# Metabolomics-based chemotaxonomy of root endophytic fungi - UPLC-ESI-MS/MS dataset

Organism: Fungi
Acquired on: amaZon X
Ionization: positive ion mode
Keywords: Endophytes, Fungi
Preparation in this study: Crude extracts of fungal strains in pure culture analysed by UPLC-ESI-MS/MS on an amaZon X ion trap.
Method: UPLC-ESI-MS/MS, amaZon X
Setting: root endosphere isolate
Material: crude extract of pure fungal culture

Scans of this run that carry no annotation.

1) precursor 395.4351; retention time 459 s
(243.112 m/z, 48)
(289.168 m/z, 27)
(291.137 m/z, 26)
(293.174 m/z, 30)
(331.180 m/z, 36)
(335.147 m/z, 34)
(349.202 m/z, 40)
(359.144 m/z, 37)
(377.161 m/z, 100)
(378.188 m/z, 32)

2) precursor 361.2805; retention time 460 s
(259.019 m/z, 10)
(285.040 m/z, 100)
(286.070 m/z, 13)
(299.083 m/z, 30)
(313.144 m/z, 11)
(317.063 m/z, 61)
(331.248 m/z, 13)
(341.169 m/z, 37)
(342.129 m/z, 17)
(343.113 m/z, 17)

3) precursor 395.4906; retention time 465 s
(243.078 m/z, 81)
(289.193 m/z, 56)
(291.169 m/z, 62)
(293.142 m/z, 54)
(307.182 m/z, 49)
(331.211 m/z, 69)
(335.198 m/z, 66)
(349.157 m/z, 94)
(359.173 m/z, 66)
(377.191 m/z, 100)

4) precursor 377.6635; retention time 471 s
(225.114 m/z, 34)
(293.172 m/z, 20)
(317.142 m/z, 36)
(331.163 m/z, 97)
(332.173 m/z, 24)
(335.137 m/z, 31)
(341.189 m/z, 19)
(349.204 m/z, 29)
(359.169 m/z, 100)
(360.145 m/z, 26)

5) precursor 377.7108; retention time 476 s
(291.112 m/z, 24)
(317.165 m/z, 21)
(319.115 m/z, 19)
(331.184 m/z, 71)
(333.225 m/z, 21)
(335.143 m/z, 18)
(341.126 m/z, 21)
(349.176 m/z, 18)
(359.168 m/z, 100)
(360.183 m/z, 14)

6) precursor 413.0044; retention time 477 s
(325.106 m/z, 100)
(326.088 m/z, 17)
(343.071 m/z, 42)
(344.095 m/z, 10)
(351.140 m/z, 7)
(353.101 m/z, 6)
(377.177 m/z, 5)
(393.163 m/z, 33)
(394.134 m/z, 11)
(395.175 m/z, 22)

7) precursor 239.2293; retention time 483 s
(151.048 m/z, 6)
(153.030 m/z, 8)
(167.081 m/z, 8)
(179.031 m/z, 22)
(181.031 m/z, 55)
(193.049 m/z, 8)
(195.019 m/z, 58)
(197.028 m/z, 100)
(211.049 m/z, 11)
(221.015 m/z, 21)

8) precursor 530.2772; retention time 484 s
(441.990 m/z, 35)
(458.061 m/z, 16)
(467.978 m/z, 15)
(472.999 m/z, 18)
(486.029 m/z, 100)
(486.957 m/z, 26)
(496.982 m/z, 30)
(511.994 m/z, 27)
(513.044 m/z, 13)
(514.967 m/z, 26)

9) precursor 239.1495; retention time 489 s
(153.021 m/z, 11)
(167.043 m/z, 12)
(179.049 m/z, 27)
(181.035 m/z, 59)
(193.072 m/z, 18)
(195.060 m/z, 77)
(197.058 m/z, 100)
(211.054 m/z, 14)
(219.000 m/z, 30)
(221.074 m/z, 30)

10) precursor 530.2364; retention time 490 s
(441.907 m/z, 29)
(472.029 m/z, 31)
(472.993 m/z, 38)
(485.986 m/z, 100)
(487.020 m/z, 32)
(497.003 m/z, 48)
(511.143 m/z, 58)
(512.071 m/z, 97)
(513.089 m/z, 68)
(514.963 m/z, 58)

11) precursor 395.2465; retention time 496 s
(225.123 m/z, 14)
(243.092 m/z, 100)
(244.150 m/z, 11)
(291.146 m/z, 16)
(331.172 m/z, 17)
(335.140 m/z, 11)
(349.169 m/z, 36)
(359.126 m/z, 13)
(375.178 m/z, 23)
(377.183 m/z, 40)

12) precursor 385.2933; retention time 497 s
(201.118 m/z, 14)
(215.189 m/z, 24)
(231.157 m/z, 17)
(267.177 m/z, 17)
(321.254 m/z, 21)
(337.225 m/z, 15)
(339.196 m/z, 25)
(349.205 m/z, 47)
(367.207 m/z, 100)
(368.239 m/z, 19)

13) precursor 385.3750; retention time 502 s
(173.156 m/z, 10)
(201.192 m/z, 11)
(203.139 m/z, 9)
(215.130 m/z, 17)
(231.110 m/z, 12)
(321.235 m/z, 19)
(339.274 m/z, 11)
(349.235 m/z, 42)
(367.228 m/z, 100)
(368.229 m/z, 19)

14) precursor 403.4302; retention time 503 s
(201.126 m/z, 9)
(215.087 m/z, 6)
(229.204 m/z, 5)
(307.173 m/z, 6)
(321.227 m/z, 6)
(349.253 m/z, 26)
(367.217 m/z, 58)
(368.225 m/z, 27)
(385.196 m/z, 100)
(386.298 m/z, 17)

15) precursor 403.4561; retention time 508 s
(241.193 m/z, 5)
(321.305 m/z, 6)
(339.234 m/z, 8)
(349.232 m/z, 17)
(350.213 m/z, 7)
(357.228 m/z, 6)
(367.232 m/z, 55)
(368.268 m/z, 13)
(385.196 m/z, 100)
(386.217 m/z, 19)

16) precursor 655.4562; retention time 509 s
(259.015 m/z, 100)
(260.028 m/z, 11)
(261.019 m/z, 2)
(349.075 m/z, 1)
(529.249 m/z, 4)
(588.209 m/z, 2)
(597.168 m/z, 20)
(598.162 m/z, 9)
(611.183 m/z, 9)
(612.171 m/z, 4)

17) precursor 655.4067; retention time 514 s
(257.022 m/z, 6)
(259.018 m/z, 100)
(260.035 m/z, 17)
(261.015 m/z, 11)
(417.201 m/z, 8)
(419.160 m/z, 13)
(597.153 m/z, 15)
(598.262 m/z, 4)
(611.092 m/z, 10)
(637.180 m/z, 5)

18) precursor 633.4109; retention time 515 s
(569.178 m/z, 35)
(570.242 m/z, 19)
(574.229 m/z, 20)
(575.135 m/z, 36)
(587.204 m/z, 56)
(597.227 m/z, 55)
(598.170 m/z, 29)
(614.182 m/z, 42)
(615.145 m/z, 100)
(616.224 m/z, 37)

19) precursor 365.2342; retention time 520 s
(213.170 m/z, 21)
(243.139 m/z, 23)
(251.159 m/z, 24)
(277.143 m/z, 34)
(279.130 m/z, 47)
(319.209 m/z, 28)
(335.196 m/z, 23)
(345.186 m/z, 24)
(347.164 m/z, 100)
(348.232 m/z, 21)

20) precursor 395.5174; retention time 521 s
(297.152 m/z, 15)
(309.106 m/z, 75)
(310.100 m/z, 15)
(331.179 m/z, 18)
(335.168 m/z, 17)
(337.133 m/z, 32)
(353.174 m/z, 20)
(359.151 m/z, 17)
(377.141 m/z, 100)
(378.187 m/z, 26)

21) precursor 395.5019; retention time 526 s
(255.179 m/z, 12)
(309.136 m/z, 74)
(310.129 m/z, 15)
(331.163 m/z, 11)
(335.221 m/z, 12)
(349.169 m/z, 12)
(353.155 m/z, 25)
(359.202 m/z, 18)
(377.188 m/z, 100)
(378.194 m/z, 27)

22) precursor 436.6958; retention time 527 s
(184.056 m/z, 7)
(267.092 m/z, 8)
(268.100 m/z, 11)
(303.090 m/z, 9)
(391.181 m/z, 100)
(392.160 m/z, 29)
(393.168 m/z, 4)
(417.220 m/z, 4)
(419.117 m/z, 7)
(420.277 m/z, 4)

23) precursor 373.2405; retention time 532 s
(243.037 m/z, 16)
(245.170 m/z, 13)
(314.267 m/z, 20)
(325.142 m/z, 13)
(335.208 m/z, 17)
(336.233 m/z, 13)
(337.221 m/z, 32)
(353.244 m/z, 66)
(354.245 m/z, 95)
(355.191 m/z, 100)

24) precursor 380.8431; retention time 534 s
(157.116 m/z, 33)
(243.145 m/z, 62)
(249.161 m/z, 15)
(259.112 m/z, 8)
(277.205 m/z, 14)
(295.169 m/z, 10)
(335.206 m/z, 23)
(345.186 m/z, 13)
(363.202 m/z, 100)
(364.218 m/z, 21)

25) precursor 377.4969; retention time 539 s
(279.199 m/z, 19)
(313.155 m/z, 9)
(317.182 m/z, 18)
(319.153 m/z, 14)
(331.169 m/z, 80)
(332.167 m/z, 23)
(333.166 m/z, 8)
(341.152 m/z, 24)
(359.148 m/z, 100)
(360.165 m/z, 25)

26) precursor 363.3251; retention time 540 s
(121.041 m/z, 51)
(157.063 m/z, 45)
(241.100 m/z, 35)
(243.162 m/z, 39)
(249.120 m/z, 23)
(265.135 m/z, 23)
(277.167 m/z, 100)
(335.207 m/z, 55)
(345.199 m/z, 92)
(346.208 m/z, 22)

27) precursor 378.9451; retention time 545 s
(275.141 m/z, 25)
(287.153 m/z, 10)
(293.109 m/z, 30)
(294.135 m/z, 7)
(305.189 m/z, 11)
(319.168 m/z, 12)
(333.215 m/z, 19)
(343.178 m/z, 10)
(361.198 m/z, 100)
(362.210 m/z, 23)

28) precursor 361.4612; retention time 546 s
(201.121 m/z, 12)
(239.077 m/z, 8)
(247.115 m/z, 7)
(275.110 m/z, 100)
(276.122 m/z, 23)
(319.212 m/z, 9)
(333.233 m/z, 20)
(334.166 m/z, 8)
(343.167 m/z, 37)
(344.163 m/z, 9)

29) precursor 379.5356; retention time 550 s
(243.210 m/z, 16)
(275.125 m/z, 23)
(293.125 m/z, 47)
(319.155 m/z, 12)
(333.197 m/z, 19)
(337.184 m/z, 60)
(343.172 m/z, 19)
(361.184 m/z, 100)
(362.187 m/z, 24)
(363.196 m/z, 28)

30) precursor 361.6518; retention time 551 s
(121.077 m/z, 18)
(157.113 m/z, 17)
(249.105 m/z, 17)
(275.119 m/z, 100)
(277.106 m/z, 34)
(303.084 m/z, 17)
(333.138 m/z, 16)
(335.208 m/z, 22)
(343.158 m/z, 26)
(345.162 m/z, 16)

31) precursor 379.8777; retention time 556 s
(275.131 m/z, 25)
(293.085 m/z, 32)
(319.193 m/z, 12)
(323.175 m/z, 20)
(333.199 m/z, 16)
(335.203 m/z, 13)
(343.142 m/z, 12)
(361.204 m/z, 100)
(362.207 m/z, 22)
(363.185 m/z, 34)

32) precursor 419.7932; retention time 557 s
(184.038 m/z, 9)
(267.115 m/z, 15)
(268.108 m/z, 21)
(269.119 m/z, 15)
(361.169 m/z, 3)
(375.190 m/z, 100)
(376.190 m/z, 23)
(377.182 m/z, 4)
(401.133 m/z, 4)
(403.190 m/z, 9)

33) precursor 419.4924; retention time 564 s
(184.076 m/z, 66)
(185.014 m/z, 8)
(197.042 m/z, 19)
(211.112 m/z, 15)
(267.097 m/z, 50)
(268.126 m/z, 100)
(269.101 m/z, 94)
(270.067 m/z, 9)
(375.216 m/z, 42)
(376.179 m/z, 5)

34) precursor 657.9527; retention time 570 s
(259.028 m/z, 43)
(260.052 m/z, 20)
(261.069 m/z, 21)
(361.240 m/z, 19)
(379.187 m/z, 60)
(414.091 m/z, 100)
(415.072 m/z, 27)
(419.144 m/z, 22)
(420.213 m/z, 26)
(600.301 m/z, 18)

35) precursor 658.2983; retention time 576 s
(259.036 m/z, 100)
(260.991 m/z, 40)
(351.184 m/z, 27)
(379.221 m/z, 77)
(414.123 m/z, 32)
(419.177 m/z, 45)
(421.218 m/z, 51)
(422.283 m/z, 29)
(423.191 m/z, 62)
(621.273 m/z, 36)

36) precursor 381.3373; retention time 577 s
(227.127 m/z, 35)
(229.153 m/z, 58)
(241.169 m/z, 32)
(279.224 m/z, 33)
(293.192 m/z, 55)
(321.194 m/z, 33)
(323.203 m/z, 31)
(335.207 m/z, 56)
(361.204 m/z, 43)
(363.155 m/z, 100)

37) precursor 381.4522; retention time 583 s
(225.132 m/z, 56)
(227.165 m/z, 45)
(229.170 m/z, 92)
(242.157 m/z, 61)
(279.178 m/z, 45)
(293.200 m/z, 55)
(317.227 m/z, 65)
(321.186 m/z, 71)
(335.203 m/z, 81)
(363.157 m/z, 100)

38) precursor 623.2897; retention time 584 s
(369.057 m/z, 15)
(423.172 m/z, 100)
(477.227 m/z, 37)
(478.264 m/z, 13)
(495.216 m/z, 30)
(551.205 m/z, 66)
(569.237 m/z, 36)
(579.227 m/z, 17)
(604.221 m/z, 71)
(605.227 m/z, 35)

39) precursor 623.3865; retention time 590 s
(259.085 m/z, 25)
(349.116 m/z, 31)
(351.180 m/z, 32)
(423.129 m/z, 33)
(551.165 m/z, 28)
(604.241 m/z, 100)
(605.227 m/z, 97)
(606.206 m/z, 34)
(607.271 m/z, 23)
(621.298 m/z, 36)

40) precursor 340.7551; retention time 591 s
(155.137 m/z, 100)
(156.183 m/z, 14)
(186.231 m/z, 92)
(259.161 m/z, 2)
(267.075 m/z, 2)
(279.204 m/z, 2)
(294.119 m/z, 2)
(305.186 m/z, 2)
(311.233 m/z, 3)
(323.163 m/z, 4)

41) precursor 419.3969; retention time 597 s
(212.139 m/z, 24)
(261.052 m/z, 100)
(262.103 m/z, 61)
(263.012 m/z, 49)
(267.140 m/z, 35)
(268.128 m/z, 75)
(269.100 m/z, 32)
(375.203 m/z, 91)
(401.192 m/z, 25)
(403.132 m/z, 36)

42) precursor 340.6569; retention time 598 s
(155.091 m/z, 100)
(186.224 m/z, 66)
(213.141 m/z, 9)
(227.090 m/z, 10)
(253.195 m/z, 9)
(293.208 m/z, 26)
(295.214 m/z, 20)
(314.276 m/z, 9)
(321.204 m/z, 21)
(323.197 m/z, 14)

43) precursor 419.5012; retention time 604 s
(261.114 m/z, 22)
(262.070 m/z, 13)
(267.070 m/z, 18)
(300.101 m/z, 14)
(363.154 m/z, 32)
(375.183 m/z, 100)
(376.153 m/z, 46)
(377.149 m/z, 15)
(400.156 m/z, 13)
(401.162 m/z, 39)

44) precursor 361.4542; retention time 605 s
(247.083 m/z, 17)
(275.083 m/z, 100)
(303.155 m/z, 18)
(315.145 m/z, 17)
(317.190 m/z, 11)
(319.103 m/z, 12)
(325.144 m/z, 12)
(333.149 m/z, 19)
(342.138 m/z, 22)
(343.169 m/z, 43)

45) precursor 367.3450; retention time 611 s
(173.169 m/z, 29)
(187.134 m/z, 31)
(215.134 m/z, 40)
(219.124 m/z, 40)
(227.137 m/z, 32)
(307.200 m/z, 31)
(321.219 m/z, 78)
(322.249 m/z, 33)
(349.208 m/z, 100)
(350.198 m/z, 29)

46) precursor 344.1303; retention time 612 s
(184.211 m/z, 24)
(186.228 m/z, 100)
(187.200 m/z, 19)
(202.193 m/z, 19)
(203.159 m/z, 5)
(215.141 m/z, 12)
(229.191 m/z, 16)
(269.196 m/z, 5)
(307.232 m/z, 13)
(325.190 m/z, 14)

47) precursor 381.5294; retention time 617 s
(159.077 m/z, 22)
(211.154 m/z, 23)
(229.147 m/z, 96)
(239.153 m/z, 21)
(321.200 m/z, 28)
(323.192 m/z, 27)
(335.215 m/z, 40)
(362.189 m/z, 23)
(363.163 m/z, 100)
(364.173 m/z, 37)

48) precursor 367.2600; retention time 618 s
(187.110 m/z, 32)
(223.055 m/z, 28)
(255.171 m/z, 30)
(267.216 m/z, 37)
(305.166 m/z, 27)
(307.188 m/z, 34)
(321.246 m/z, 100)
(347.172 m/z, 75)
(348.208 m/z, 28)
(349.205 m/z, 57)

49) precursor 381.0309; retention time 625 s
(211.119 m/z, 24)
(229.145 m/z, 29)
(293.151 m/z, 27)
(319.119 m/z, 18)
(321.175 m/z, 19)
(323.181 m/z, 43)
(335.209 m/z, 60)
(361.155 m/z, 60)
(363.182 m/z, 100)
(364.214 m/z, 21)

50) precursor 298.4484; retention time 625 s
(113.061 m/z, 21)
(173.135 m/z, 20)
(187.120 m/z, 36)
(232.241 m/z, 21)
(239.117 m/z, 56)
(251.064 m/z, 56)
(254.168 m/z, 29)
(261.173 m/z, 26)
(278.144 m/z, 92)
(279.173 m/z, 100)

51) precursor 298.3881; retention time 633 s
(157.047 m/z, 22)
(164.991 m/z, 18)
(173.073 m/z, 18)
(225.142 m/z, 25)
(227.133 m/z, 42)
(251.107 m/z, 46)
(278.043 m/z, 38)
(279.131 m/z, 100)
(280.168 m/z, 21)
(281.149 m/z, 17)

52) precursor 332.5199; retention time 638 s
(225.116 m/z, 5)
(240.241 m/z, 100)
(241.225 m/z, 19)
(247.109 m/z, 6)
(253.084 m/z, 8)
(261.079 m/z, 9)
(271.169 m/z, 14)
(289.141 m/z, 9)
(313.199 m/z, 29)
(314.096 m/z, 11)

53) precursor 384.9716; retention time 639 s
(215.151 m/z, 30)
(217.163 m/z, 19)
(257.201 m/z, 15)
(315.170 m/z, 53)
(321.227 m/z, 18)
(325.185 m/z, 15)
(337.221 m/z, 15)
(339.210 m/z, 31)
(365.200 m/z, 75)
(367.231 m/z, 100)

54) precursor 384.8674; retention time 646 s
(215.168 m/z, 24)
(217.213 m/z, 25)
(227.158 m/z, 16)
(255.211 m/z, 19)
(311.256 m/z, 16)
(315.154 m/z, 60)
(321.223 m/z, 27)
(339.202 m/z, 38)
(365.216 m/z, 34)
(367.245 m/z, 100)

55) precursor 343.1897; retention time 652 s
(159.104 m/z, 16)
(173.161 m/z, 19)
(187.120 m/z, 26)
(215.169 m/z, 74)
(255.131 m/z, 15)
(269.185 m/z, 34)
(307.193 m/z, 58)
(323.204 m/z, 22)
(325.228 m/z, 100)
(326.172 m/z, 18)

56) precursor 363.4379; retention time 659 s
(225.200 m/z, 14)
(249.142 m/z, 17)
(263.183 m/z, 21)
(281.143 m/z, 57)
(293.101 m/z, 15)
(303.180 m/z, 78)
(304.184 m/z, 26)
(317.199 m/z, 100)
(318.209 m/z, 30)
(345.168 m/z, 52)

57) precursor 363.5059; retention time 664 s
(249.143 m/z, 25)
(276.192 m/z, 18)
(277.080 m/z, 17)
(293.032 m/z, 19)
(303.198 m/z, 87)
(304.206 m/z, 35)
(305.128 m/z, 19)
(317.189 m/z, 100)
(319.251 m/z, 20)
(345.164 m/z, 53)

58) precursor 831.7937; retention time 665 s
(269.035 m/z, 2)
(375.211 m/z, 2)
(417.142 m/z, 4)
(418.125 m/z, 3)
(419.196 m/z, 100)
(420.154 m/z, 17)
(435.166 m/z, 41)
(436.210 m/z, 10)
(509.133 m/z, 2)
(811.367 m/z, 3)

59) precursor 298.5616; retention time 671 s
(229.095 m/z, 83)
(239.235 m/z, 69)
(243.206 m/z, 100)
(251.084 m/z, 50)
(253.154 m/z, 48)
(261.242 m/z, 58)
(268.185 m/z, 76)
(279.092 m/z, 77)
(279.257 m/z, 75)
(281.226 m/z, 65)

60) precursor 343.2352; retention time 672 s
(186.231 m/z, 35)
(187.132 m/z, 30)
(215.104 m/z, 23)
(227.117 m/z, 23)
(229.128 m/z, 33)
(267.128 m/z, 28)
(269.171 m/z, 26)
(307.164 m/z, 42)
(323.221 m/z, 100)
(325.207 m/z, 46)
